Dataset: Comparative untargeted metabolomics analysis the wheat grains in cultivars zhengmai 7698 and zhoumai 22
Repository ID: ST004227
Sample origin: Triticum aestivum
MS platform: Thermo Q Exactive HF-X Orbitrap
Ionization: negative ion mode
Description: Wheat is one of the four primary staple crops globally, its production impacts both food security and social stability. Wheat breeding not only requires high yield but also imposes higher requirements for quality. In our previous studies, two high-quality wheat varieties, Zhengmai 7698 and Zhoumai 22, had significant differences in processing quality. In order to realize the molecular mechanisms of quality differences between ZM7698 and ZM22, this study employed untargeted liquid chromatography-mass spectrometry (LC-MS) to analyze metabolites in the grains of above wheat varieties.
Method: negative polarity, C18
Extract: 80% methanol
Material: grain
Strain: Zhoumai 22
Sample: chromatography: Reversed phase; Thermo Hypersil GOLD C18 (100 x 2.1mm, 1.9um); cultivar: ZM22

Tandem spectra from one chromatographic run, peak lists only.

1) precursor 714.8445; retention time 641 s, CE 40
255.233 | 9999; 152.995 | 3769; 78.958 | 3191; 213.832 | 1854; 300.999 | 573; 213.858 | 423; 255.202 | 324

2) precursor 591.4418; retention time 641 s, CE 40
591.443 | 9999; 112.984 | 6747; 133.029 | 3391; 576.413 | 1842; 248.961 | 1810; 301.000 | 1608; 250.969 | 1598; 114.990 | 1476; 318.957 | 1066; 180.974 | 895; 316.950 | 803; 279.233 | 514; 340.188 | 476; 182.979 | 451; 112.888 | 419

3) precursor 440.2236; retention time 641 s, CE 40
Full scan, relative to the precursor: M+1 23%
440.223 | 9999; 99.925 | 7304; 155.951 | 2734; 301.001 | 1639; 283.268 | 740; 115.921 | 630; 240.773 | 514; 231.814 | 473

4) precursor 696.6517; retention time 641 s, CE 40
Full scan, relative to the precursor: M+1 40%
696.653 | 9999; 300.964 | 4167; 221.757 | 4040; 301.008 | 3903; 351.368 | 2812; 108.843 | 2428

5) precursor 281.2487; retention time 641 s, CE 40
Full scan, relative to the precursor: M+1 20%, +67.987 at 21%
281.249 | 9999; 218.142 | 196

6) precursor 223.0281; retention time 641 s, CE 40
223.028 | 9999; 74.990 | 802; 149.009 | 774; 206.997 | 377; 213.924 | 308; 93.000 | 210; 112.986 | 68; 202.995 | 58

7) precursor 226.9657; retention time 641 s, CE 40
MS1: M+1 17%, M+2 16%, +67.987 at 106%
158.978 | 9999; 130.983 | 7338; 114.988 | 1736; 142.993 | 1095; 102.989 | 997; 206.990 | 947; 178.994 | 820; 162.999 | 678; 92.996 | 526; 86.994 | 496; 70.998 | 469; 159.007 | 430; 140.996 | 413; 187.002 | 335; 166.996 | 324; 210.974 | 307; 166.162 | 301

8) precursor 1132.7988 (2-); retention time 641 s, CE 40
301.009 | 9999; 300.967 | 4392; 710.558 | 4106; 2027.668 | 2295; 370.962 | 2033; 800.493 | 2021; 398.075 | 2020; 882.932 | 1789; 482.240 | 1756; 947.558 | 1671; 201.560 | 1616; 174.408 | 1600; 207.673 | 1493

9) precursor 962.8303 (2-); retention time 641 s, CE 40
213.909 | 9999; 300.983 | 2519; 665.582 | 645; 985.660 | 635; 738.701 | 598; 736.595 | 593; 155.327 | 588

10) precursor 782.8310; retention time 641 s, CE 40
255.236 | 9999; 300.977 | 5029; 301.011 | 3349; 380.178 | 2910; 189.877 | 2849; 388.266 | 2651; 599.867 | 2605; 82.024 | 2440; 191.061 | 2303; 66.090 | 2285; 343.427 | 2237; 84.042 | 2195; 65.884 | 2048

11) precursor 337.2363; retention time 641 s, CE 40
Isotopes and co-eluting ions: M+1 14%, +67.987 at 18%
269.249 | 9999; 337.241 | 6313; 132.979 | 1237; 221.757 | 1224; 96.960 | 859; 296.999 | 825; 316.987 | 720; 209.966 | 532; 162.968 | 529; 300.970 | 516; 301.007 | 494

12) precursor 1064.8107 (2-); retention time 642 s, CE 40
301.006 | 9999; 709.665 | 3679; 300.965 | 2893; 165.049 | 1932; 149.042 | 1855

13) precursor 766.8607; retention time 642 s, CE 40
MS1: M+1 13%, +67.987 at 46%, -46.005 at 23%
301.011 | 9999; 279.237 | 7314; 300.968 | 6991; 709.877 | 4785; 377.851 | 2651

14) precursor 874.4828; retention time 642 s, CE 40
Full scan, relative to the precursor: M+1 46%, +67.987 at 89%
301.003 | 9999; 709.857 | 3610; 300.961 | 2246; 172.954 | 1597

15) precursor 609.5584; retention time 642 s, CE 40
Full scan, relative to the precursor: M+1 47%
301.001 | 9999; 210.942 | 2739; 129.930 | 1877; 87.041 | 1826

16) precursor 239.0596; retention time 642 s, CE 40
223.028 | 9999; 102.956 | 3242; 215.951 | 668; 91.021 | 662; 74.990 | 513; 223.005 | 357

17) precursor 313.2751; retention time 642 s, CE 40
313.275 | 9999; 91.021 | 7402; 267.269 | 4895; 74.990 | 1867; 300.999 | 1763; 93.001 | 641; 252.991 | 511; 273.000 | 364; 176.961 | 300; 209.006 | 289; 264.988 | 288; 152.094 | 225

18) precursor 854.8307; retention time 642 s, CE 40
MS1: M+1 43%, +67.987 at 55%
300.989 | 9999; 710.102 | 3379; 820.597 | 1694; 763.501 | 1677; 370.811 | 1622; 283.727 | 1604; 341.947 | 1581

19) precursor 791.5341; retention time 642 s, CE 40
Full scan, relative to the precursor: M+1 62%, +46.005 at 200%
300.986 | 9999; 685.032 | 2466; 279.236 | 2292; 88.980 | 1670; 241.755 | 1474

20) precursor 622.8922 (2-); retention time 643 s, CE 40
300.976 | 9999; 301.018 | 2915; 711.635 | 2729; 541.926 | 1885; 347.787 | 1784; 159.002 | 1765; 736.113 | 1745; 159.295 | 1709; 161.545 | 1642; 822.722 | 1615; 165.075 | 1553

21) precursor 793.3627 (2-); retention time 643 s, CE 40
216.329 | 9999; 112.984 | 3540; 300.984 | 2641; 248.963 | 1261; 589.863 | 1235; 225.007 | 1232; 158.930 | 1217; 483.803 | 1163; 434.144 | 983; 124.236 | 980

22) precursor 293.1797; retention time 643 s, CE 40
293.180 | 9999; 96.959 | 7529; 89.023 | 6479; 157.011 | 4209; 220.149 | 1049; 221.157 | 993; 236.108 | 767; 221.749 | 763; 252.991 | 749; 112.986 | 578; 221.771 | 444; 273.000 | 389; 233.005 | 379; 169.097 | 346; 216.276 | 328; 50.032 | 301

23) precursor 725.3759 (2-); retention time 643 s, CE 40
112.984 | 9999; 301.007 | 8876; 316.949 | 6132; 710.949 | 3933; 248.959 | 2912; 300.965 | 2737; 384.934 | 2264; 184.209 | 1669; 180.972 | 1667; 198.487 | 1565; 500.856 | 1512; 344.826 | 1465; 168.982 | 1411; 157.474 | 1410; 233.487 | 1405

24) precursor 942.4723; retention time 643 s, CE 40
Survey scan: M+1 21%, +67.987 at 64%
300.972 | 9999; 301.013 | 5493; 711.083 | 5082; 711.205 | 3635; 403.757 | 3442; 543.892 | 3034; 460.093 | 2949; 110.989 | 2832

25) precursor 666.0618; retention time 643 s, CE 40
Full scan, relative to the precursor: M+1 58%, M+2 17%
214.098 | 9999; 214.125 | 3840; 666.071 | 3527; 301.004 | 2785; 314.952 | 1023; 191.084 | 906; 84.002 | 899; 173.997 | 880; 240.740 | 832

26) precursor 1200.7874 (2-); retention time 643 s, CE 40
300.984 | 9999; 221.756 | 4379; 221.735 | 3706; 712.984 | 2990; 594.276 | 2646; 301.047 | 2541; 1296.377 | 2186; 534.480 | 2180; 337.529 | 2162; 484.592 | 2109; 241.154 | 2021

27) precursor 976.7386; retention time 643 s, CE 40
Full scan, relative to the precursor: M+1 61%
279.233 | 9999; 976.738 | 6445; 255.232 | 3974; 301.007 | 3037; 78.959 | 1680; 710.118 | 1152; 300.965 | 931; 152.996 | 770; 709.997 | 684; 442.081 | 674; 895.374 | 600; 504.717 | 557; 136.880 | 537; 748.478 | 499

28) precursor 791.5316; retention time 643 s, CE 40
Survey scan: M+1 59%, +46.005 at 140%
300.973 | 9999; 301.013 | 8656; 279.235 | 6386; 230.084 | 3938; 113.089 | 3806

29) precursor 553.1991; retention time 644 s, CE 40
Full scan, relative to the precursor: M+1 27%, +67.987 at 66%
112.985 | 9999; 349.237 | 5395; 301.012 | 5029; 281.249 | 4814; 300.967 | 4270; 280.924 | 1734; 102.957 | 1210; 248.962 | 961; 495.020 | 881

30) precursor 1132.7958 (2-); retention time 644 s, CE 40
300.998 | 9999; 710.446 | 3625; 652.077 | 1388; 1103.122 | 1359; 205.138 | 1175

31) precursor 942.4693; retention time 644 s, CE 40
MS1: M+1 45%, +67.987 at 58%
213.990 | 9999; 301.009 | 1841; 300.968 | 1335; 841.381 | 730; 698.863 | 663; 446.150 | 633

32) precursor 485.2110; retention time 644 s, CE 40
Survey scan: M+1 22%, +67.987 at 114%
349.238 | 9999; 281.249 | 8878; 112.985 | 8723; 301.012 | 4452; 300.971 | 2708; 102.957 | 1927; 434.231 | 1848; 128.038 | 1688; 349.669 | 1482

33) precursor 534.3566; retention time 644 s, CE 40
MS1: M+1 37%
309.280 | 9999; 534.358 | 6367; 300.995 | 2822; 78.959 | 1301; 224.071 | 821; 127.894 | 446; 168.044 | 440; 231.135 | 427; 331.957 | 410; 146.963 | 400; 53.020 | 383

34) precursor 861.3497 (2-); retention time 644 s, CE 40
279.233 | 9999; 283.264 | 8394; 241.012 | 4161; 152.994 | 3631; 301.011 | 3515; 221.740 | 3058; 221.761 | 2552; 300.953 | 2207; 1668.656 | 1588; 635.047 | 1530; 1602.095 | 1455; 711.075 | 1420; 419.730 | 1414; 223.001 | 1396; 413.421 | 1359; 127.055 | 1343; 193.064 | 1338; 396.745 | 1311; 134.984 | 1299; 142.074 | 1238

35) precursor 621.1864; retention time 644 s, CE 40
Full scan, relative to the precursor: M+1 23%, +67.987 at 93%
301.004 | 9999; 618.085 | 1694; 393.045 | 1576; 112.986 | 1562; 262.873 | 1516; 121.996 | 1488; 205.037 | 1415; 192.823 | 1411

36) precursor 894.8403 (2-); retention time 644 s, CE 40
300.989 | 9999; 711.581 | 2254; 711.705 | 1383; 337.877 | 1252; 980.004 | 1223; 1213.461 | 1206; 254.175 | 1078; 533.284 | 1070

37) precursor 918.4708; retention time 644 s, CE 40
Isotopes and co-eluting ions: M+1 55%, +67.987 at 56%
300.976 | 9999; 711.408 | 3552; 301.018 | 2402; 296.346 | 1983; 915.959 | 1930; 474.943 | 1891; 252.067 | 1794; 72.940 | 1643; 158.183 | 1614

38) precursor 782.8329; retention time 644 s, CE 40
300.987 | 9999; 255.233 | 5956; 78.958 | 3462; 714.521 | 2365; 152.996 | 2223; 139.077 | 1734; 711.710 | 1503; 151.974 | 1472; 281.254 | 1442; 71.945 | 1131

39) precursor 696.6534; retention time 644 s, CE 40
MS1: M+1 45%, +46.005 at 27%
300.993 | 9999; 696.659 | 5424; 649.137 | 1848; 372.204 | 1601; 239.972 | 1431

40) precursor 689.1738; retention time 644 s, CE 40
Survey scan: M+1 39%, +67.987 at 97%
301.006 | 9999; 167.875 | 3127; 499.514 | 3125; 323.736 | 2922; 297.102 | 2734; 75.940 | 2390

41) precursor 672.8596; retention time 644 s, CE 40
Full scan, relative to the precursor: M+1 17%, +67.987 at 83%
301.011 | 9999; 300.969 | 9511; 62.527 | 6904; 59.814 | 3044; 95.810 | 2673; 154.886 | 2602; 75.607 | 2431; 61.454 | 2347

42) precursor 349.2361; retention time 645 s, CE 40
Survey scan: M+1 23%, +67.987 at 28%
281.249 | 9999; 349.236 | 6489; 300.993 | 1942

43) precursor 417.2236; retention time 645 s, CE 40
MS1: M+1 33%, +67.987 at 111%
300.995 | 9999; 349.236 | 7250; 281.252 | 6083; 112.985 | 4838; 102.956 | 2468; 76.881 | 1792; 152.996 | 1653

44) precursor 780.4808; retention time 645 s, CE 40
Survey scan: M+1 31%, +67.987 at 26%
221.750 | 9999; 300.971 | 8471; 301.030 | 7411; 711.104 | 7055; 221.771 | 5454; 606.245 | 4704; 607.787 | 4628; 273.756 | 4526; 263.213 | 4382; 123.100 | 4170; 207.798 | 4077; 91.965 | 3986

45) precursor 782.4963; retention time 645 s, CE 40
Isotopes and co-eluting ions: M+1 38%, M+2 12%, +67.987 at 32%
219.855 | 9999; 255.237 | 7489; 300.986 | 4514; 152.997 | 4414; 714.519 | 4231; 78.959 | 4201; 219.830 | 4033; 619.817 | 2768; 246.931 | 2463; 530.412 | 2463; 152.984 | 2406; 585.458 | 2383; 125.074 | 2315; 333.224 | 2309; 452.795 | 2245; 58.072 | 2197

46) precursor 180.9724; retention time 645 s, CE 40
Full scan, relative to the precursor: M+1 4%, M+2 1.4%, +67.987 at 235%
112.985 | 9999

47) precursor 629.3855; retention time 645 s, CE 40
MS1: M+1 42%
397.240 | 9999; 300.979 | 9950; 165.091 | 8793; 301.022 | 2575; 406.322 | 1706; 510.590 | 1539; 115.135 | 1400; 100.015 | 1398; 79.986 | 1390; 107.913 | 1389

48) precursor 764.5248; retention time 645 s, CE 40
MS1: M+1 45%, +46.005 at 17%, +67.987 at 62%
300.993 | 9999; 279.233 | 7821; 277.222 | 5908; 710.515 | 2522; 180.171 | 1452

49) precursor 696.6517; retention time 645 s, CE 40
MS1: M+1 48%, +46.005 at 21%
696.652 | 9999; 301.012 | 8700; 300.967 | 6996; 351.365 | 2326; 554.569 | 2012; 182.053 | 1838; 370.826 | 1754; 275.933 | 1699; 288.699 | 1695

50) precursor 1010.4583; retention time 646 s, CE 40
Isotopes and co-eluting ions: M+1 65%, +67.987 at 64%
301.008 | 9999; 221.751 | 6318; 300.952 | 4572; 300.889 | 3508; 369.289 | 3071; 169.819 | 2737; 118.854 | 2597

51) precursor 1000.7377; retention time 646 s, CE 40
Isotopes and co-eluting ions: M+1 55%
279.233 | 9999; 1000.738 | 6694; 214.839 | 6264; 300.990 | 1891; 78.959 | 1521; 214.818 | 570; 239.052 | 485; 413.346 | 431

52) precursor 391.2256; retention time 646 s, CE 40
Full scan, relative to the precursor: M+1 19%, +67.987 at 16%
255.233 | 9999; 215.221 | 3357; 391.228 | 2246; 152.995 | 1339; 300.989 | 1118; 323.222 | 434; 255.206 | 391; 112.985 | 385; 78.958 | 301

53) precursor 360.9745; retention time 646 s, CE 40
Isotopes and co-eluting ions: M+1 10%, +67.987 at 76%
89.023 | 9999; 157.011 | 9428; 300.992 | 7333; 112.986 | 1976; 293.184 | 1781; 225.003 | 1222; 340.997 | 987; 96.960 | 827; 133.047 | 754; 354.352 | 743; 343.373 | 715; 122.918 | 687; 236.112 | 673; 168.816 | 637

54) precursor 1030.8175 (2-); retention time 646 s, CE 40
214.956 | 9999; 300.981 | 2395; 377.176 | 942; 1548.029 | 892; 1052.202 | 879; 301.016 | 848; 172.547 | 760; 173.500 | 724; 209.170 | 706

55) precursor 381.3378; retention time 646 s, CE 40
313.275 | 9999; 381.338 | 6347; 267.270 | 3715; 300.988 | 3105; 116.928 | 1007; 96.960 | 831; 174.957 | 754; 99.925 | 482; 115.920 | 441; 340.991 | 413; 102.868 | 410; 338.656 | 409; 85.952 | 392; 250.129 | 374; 176.961 | 360

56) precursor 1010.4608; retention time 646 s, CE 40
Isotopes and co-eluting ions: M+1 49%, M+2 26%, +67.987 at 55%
301.010 | 9999; 300.965 | 7309; 710.509 | 4231; 710.386 | 2573; 589.820 | 2319; 458.954 | 2309; 778.726 | 2214; 538.508 | 2127; 86.113 | 1827

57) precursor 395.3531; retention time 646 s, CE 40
395.356 | 9999; 102.948 | 3938; 190.928 | 3774; 146.938 | 3484; 300.970 | 2474; 301.014 | 2180; 253.220 | 1261; 349.350 | 1054; 354.985 | 582; 258.918 | 557; 334.999 | 516; 127.160 | 466; 191.906 | 447

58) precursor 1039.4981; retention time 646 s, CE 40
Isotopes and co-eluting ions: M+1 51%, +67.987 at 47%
301.000 | 9999; 710.192 | 2138; 268.199 | 1680; 497.745 | 1611; 575.319 | 1576; 710.313 | 1566; 266.108 | 1537; 137.068 | 1493; 696.289 | 1461; 308.152 | 1420

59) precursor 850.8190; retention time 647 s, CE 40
300.982 | 9999; 713.178 | 3269; 563.112 | 1019; 383.249 | 974; 255.235 | 970; 294.920 | 955; 135.822 | 952

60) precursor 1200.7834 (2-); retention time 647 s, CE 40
214.014 | 9999; 213.988 | 7304; 300.975 | 3259; 682.511 | 1332; 2079.765 | 1297; 805.761 | 1285; 616.825 | 1262; 177.089 | 1241; 1479.155 | 1233

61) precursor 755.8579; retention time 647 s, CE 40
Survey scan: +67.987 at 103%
300.977 | 9999; 711.513 | 3886; 152.995 | 1625; 591.759 | 1483; 72.035 | 1308; 159.179 | 1261; 272.205 | 1207; 119.920 | 1165

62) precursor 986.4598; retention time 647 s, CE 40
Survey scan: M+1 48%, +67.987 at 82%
301.002 | 9999; 221.744 | 4802; 221.765 | 4301; 300.944 | 3586; 271.298 | 2658; 433.007 | 2466; 322.154 | 2342; 261.746 | 2206; 362.845 | 2203; 159.931 | 2184; 159.182 | 1925

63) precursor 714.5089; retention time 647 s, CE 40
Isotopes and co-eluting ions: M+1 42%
255.233 | 9999; 714.508 | 5190; 152.995 | 3794; 78.958 | 2851; 300.984 | 1141; 255.205 | 357; 458.273 | 347; 710.111 | 323
